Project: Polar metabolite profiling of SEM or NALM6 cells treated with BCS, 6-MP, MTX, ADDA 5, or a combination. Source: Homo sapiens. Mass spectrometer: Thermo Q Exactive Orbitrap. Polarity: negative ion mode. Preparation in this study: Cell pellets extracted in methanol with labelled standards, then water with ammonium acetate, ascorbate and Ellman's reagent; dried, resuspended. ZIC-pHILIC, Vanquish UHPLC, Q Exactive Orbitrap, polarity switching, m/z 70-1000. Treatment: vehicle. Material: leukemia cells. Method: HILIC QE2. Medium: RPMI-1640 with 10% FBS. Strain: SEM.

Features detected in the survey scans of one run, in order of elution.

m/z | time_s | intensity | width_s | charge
226.009 | 336 | 3.7e6 | 4 | 1
225.998 | 336 | 3.5e6 | 3 | -
234.970 | 336 | 3.0e6 | 3 | -
168.047 | 336 | 2.5e6 | 13 | -
228.997 | 336 | 2.4e6 | 3 | -
139.024 | 336 | 2.3e6 | 13 | -
139.987 | 336 | 2.1e6 | 10 | -
124.988 | 336 | 1.8e6 | 9 | -
235.978 | 336 | 1.7e6 | 3 | -
275.013 | 336 | 1.7e6 | 3 | -
310.977 | 336 | 1.7e6 | 3 | -
244.007 | 336 | 1.5e6 | 2 | -
246.969 | 336 | 1.4e6 | 7 | -
139.031 | 336 | 1.3e6 | 10 | -
259.096 | 336 | 1.1e6 | 4 | -
138.944 | 336 | 1.0e6 | 10 | -
242.005 | 336 | 9.8e5 | 4 | -
247.984 | 336 | 9.0e5 | 4 | -
148.995 | 336 | 8.7e5 | 6 | -
262.977 | 336 | 8.5e5 | 4 | -
263.991 | 336 | 8.2e5 | 4 | -
151.995 | 336 | 7.8e5 | 6 | -
258.964 | 336 | 7.8e5 | 4 | -
625.951 | 337 | 3.8e6 | 2 | -
398.956 | 337 | 3.4e6 | 3 | -
395.167 | 337 | 3.2e6 | 4 | -
229.959 | 337 | 2.2e6 | 4 | -
126.987 | 337 | 7.2e5 | 6 | -
230.996 | 339 | 1.0e6 | 9 | -
261.216 | 342 | 3.0e6 | 6 | -
286.971 | 342 | 9.0e5 | 14 | -
301.011 | 342 | 4.0e6 | 3 | -
395.168 | 342 | 3.9e6 | 3 | -
277.975 | 342 | 3.3e6 | 4 | -
277.944 | 342 | 2.5e6 | 2 | -
243.985 | 342 | 1.8e6 | 6 | -
625.951 | 342 | 1.7e6 | 4 | -
364.991 | 342 | 1.6e6 | 4 | -
246.985 | 342 | 1.5e6 | 6 | -
247.977 | 342 | 1.5e6 | 6 | -
244.007 | 342 | 1.0e6 | 4 | -
242.005 | 342 | 8.5e5 | 6 | -
263.972 | 342 | 8.3e5 | 6 | -
289.982 | 342 | 6.1e5 | 4 | -
395.945 | 346 | 2.7e6 | 6 | -
394.923 | 346 | 2.7e6 | 8 | -
362.993 | 346 | 1.4e6 | 4 | -
436.045 | 346 | 7.5e5 | 4 | -
380.986 | 346 | 3.2e5 | 3 | -
492.933 | 346 | 3.6e6 | 6 | -
398.955 | 346 | 3.2e6 | 4 | -
275.013 | 346 | 3.0e6 | 3 | -
228.997 | 346 | 2.9e6 | 8 | -
260.969 | 346 | 2.7e6 | 3 | -
277.943 | 346 | 2.6e6 | 3 | -
257.959 | 346 | 2.6e6 | 3 | -
234.970 | 346 | 2.5e6 | 3 | -
235.978 | 346 | 2.4e6 | 9 | -
306.962 | 346 | 2.2e6 | 7 | -
641.945 | 346 | 2.2e6 | 7 | -
234.985 | 346 | 2.1e6 | 3 | -
225.997 | 346 | 2.0e6 | 3 | -
625.951 | 346 | 1.9e6 | 4 | -
244.007 | 346 | 1.2e6 | 3 | -
309.993 | 346 | 1.2e6 | 3 | -
227.011 | 346 | 9.7e5 | 6 | -
310.987 | 346 | 8.8e5 | 3 | -
413.085 | 346 | 8.5e5 | 4 | -
278.991 | 346 | 7.8e5 | 3 | -
213.982 | 348 | 2.3e6 | 6 | -
193.008 | 349 | 4.0e6 | 10 | -
94.996 | 349 | 2.2e6 | 7 | -
277.995 | 349 | 9.9e5 | 10 | -
261.215 | 350 | 2.8e6 | 7 | -
398.956 | 350 | 2.6e6 | 3 | -
301.011 | 350 | 2.4e6 | 4 | -
226.008 | 350 | 2.2e6 | 3 | -
277.975 | 350 | 2.1e6 | 3 | -
413.084 | 350 | 1.8e6 | 6 | -
492.932 | 350 | 1.6e6 | 6 | -
234.970 | 350 | 1.2e6 | 5 | -
381.982 | 350 | 1.2e6 | 6 | -
310.977 | 350 | 9.1e5 | 4 | -
436.046 | 350 | 8.4e5 | 6 | -
321.985 | 350 | 7.8e5 | 3 | -
382.966 | 350 | 6.3e5 | 10 | -
339.084 | 350 | 5.9e5 | 7 | -
410.960 | 350 | 5.8e5 | 3 | -
241.974 | 350 | 4.9e5 | 5 | -
350.008 | 350 | 4.5e5 | 7 | -
303.007 | 350 | 4.3e5 | 4 | -
245.972 | 351 | 3.9e6 | 3 | -
201.002 | 351 | 2.4e6 | 7 | -
201.022 | 351 | 2.3e6 | 6 | -
256.974 | 351 | 2.2e6 | 5 | -
225.997 | 351 | 2.1e6 | 4 | -
641.946 | 351 | 2.1e6 | 4 | -
123.988 | 351 | 1.9e6 | 6 | -
185.970 | 351 | 1.9e6 | 7 | -
182.010 | 351 | 1.9e6 | 9 | -
277.944 | 351 | 1.8e6 | 3 | -
228.997 | 351 | 1.5e6 | 3 | -
151.995 | 351 | 9.7e5 | 9 | -
153.990 | 351 | 7.0e5 | 6 | -
244.007 | 351 | 7.0e5 | 4 | -
263.971 | 351 | 6.0e5 | 4 | -
242.005 | 351 | 5.6e5 | 3 | -
352.981 | 352 | 5.5e5 | 10 | -
426.954 | 352 | 3.3e5 | 9 | -
394.756 | 353 | 1.6e6 | 8 | -
291.974 | 353 | 4.4e5 | 9 | -
258.024 | 353 | 4.3e5 | 6 | -
257.943 | 353 | 4.0e5 | 7 | -
165.998 | 354 | 9.4e5 | 6 | -
259.965 | 354 | 3.6e5 | 10 | -
272.002 | 355 | 3.6e6 | 7 | -
106.997 | 355 | 2.1e6 | 7 | -
380.986 | 355 | 1.7e6 | 6 | -
184.023 | 355 | 5.9e5 | 4 | -
259.969 | 355 | 5.2e5 | 7 | -
212.018 | 355 | 4.7e5 | 6 | -
164.019 | 355 | 4.6e5 | 9 | -
299.034 | 355 | 4.3e5 | 3 | -
353.974 | 355 | 3.1e5 | 6 | -
132.058 | 355 | 2.7e5 | 7 | -
382.981 | 355 | 2.5e5 | 3 | -
289.029 | 355 | 2.3e5 | 4 | -
225.034 | 355 | 2.3e5 | 4 | -
306.019 | 355 | 2.1e5 | 3 | -
269.039 | 356 | 2.9e6 | 6 | 1
130.089 | 356 | 2.7e6 | 12 | -
492.932 | 356 | 2.6e6 | 3 | 1
277.943 | 356 | 2.6e6 | 3 | -
228.979 | 356 | 2.6e6 | 3 | -
245.015 | 356 | 2.2e6 | 3 | -
335.016 | 356 | 2.2e6 | 3 | -
625.951 | 356 | 2.1e6 | 3 | 1
137.106 | 356 | 2.0e6 | 6 | -
198.015 | 356 | 2.0e6 | 6 | -
426.937 | 356 | 1.6e6 | 3 | 1
367.006 | 356 | 1.5e6 | 5 | -
123.016 | 356 | 1.3e6 | 6 | -
243.990 | 356 | 9.7e5 | 3 | -
230.010 | 356 | 8.0e5 | 3 | -
410.959 | 356 | 7.9e5 | 4 | -
234.985 | 356 | 7.8e5 | 3 | -
594.978 | 356 | 7.8e5 | 3 | -
395.995 | 356 | 7.5e5 | 6 | -
225.997 | 356 | 7.3e5 | 4 | -
394.923 | 356 | 7.1e5 | 3 | -
257.868 | 356 | 6.9e5 | 5 | -
261.966 | 356 | 6.7e5 | 4 | -
255.233 | 356 | 6.3e5 | 3 | 1
283.264 | 356 | 6.3e5 | 3 | -
154.998 | 356 | 6.0e5 | 6 | -
258.008 | 356 | 5.5e5 | 4 | -
137.037 | 356 | 4.9e5 | 21 | -
257.951 | 356 | 3.8e5 | 3 | -
643.941 | 356 | 3.6e5 | 6 | -
161.037 | 356 | 3.6e5 | 21 | -
309.993 | 356 | 3.2e5 | 4 | -
292.965 | 356 | 3.0e5 | 6 | -
262.977 | 356 | 2.8e5 | 9 | -
395.045 | 356 | 2.5e5 | 4 | -
366.971 | 356 | 2.5e5 | 4 | -
247.985 | 356 | 2.2e5 | 6 | -
109.042 | 359 | 1.1e6 | 4 | -
229.977 | 359 | 3.6e5 | 7 | -
319.003 | 359 | 2.8e5 | 6 | -
191.021 | 361 | 3.1e6 | 6 | -
352.971 | 361 | 1.3e6 | 6 | -
233.031 | 361 | 8.8e5 | 3 | -
136.042 | 361 | 8.0e5 | 13 | -
94.996 | 361 | 7.9e5 | 7 | -
321.985 | 361 | 5.6e5 | 6 | -
381.989 | 361 | 4.2e5 | 3 | -
257.992 | 362 | 2.4e6 | 10 | -
394.987 | 362 | 1.9e6 | 4 | -
379.978 | 362 | 1.9e6 | 4 | -
276.016 | 362 | 1.4e6 | 4 | -
641.945 | 362 | 1.3e6 | 4 | -
278.983 | 362 | 1.3e6 | 4 | 1
594.978 | 362 | 1.2e6 | 4 | 1
189.993 | 362 | 1.1e6 | 10 | -
625.950 | 362 | 1.1e6 | 11 | -
226.009 | 362 | 9.8e5 | 4 | -
395.180 | 362 | 8.3e5 | 4 | -
243.990 | 362 | 7.6e5 | 4 | -
152.986 | 362 | 7.1e5 | 4 | -
394.923 | 362 | 6.8e5 | 6 | -
426.955 | 362 | 6.6e5 | 4 | -
378.970 | 362 | 6.1e5 | 5 | -
174.003 | 362 | 5.9e5 | 10 | -
234.985 | 362 | 5.9e5 | 4 | -
257.959 | 362 | 4.9e5 | 6 | -
306.844 | 362 | 4.9e5 | 3 | -
368.009 | 362 | 4.6e5 | 4 | -
593.981 | 362 | 4.4e5 | 6 | -
246.985 | 362 | 4.3e5 | 3 | -
310.977 | 362 | 4.2e5 | 4 | -
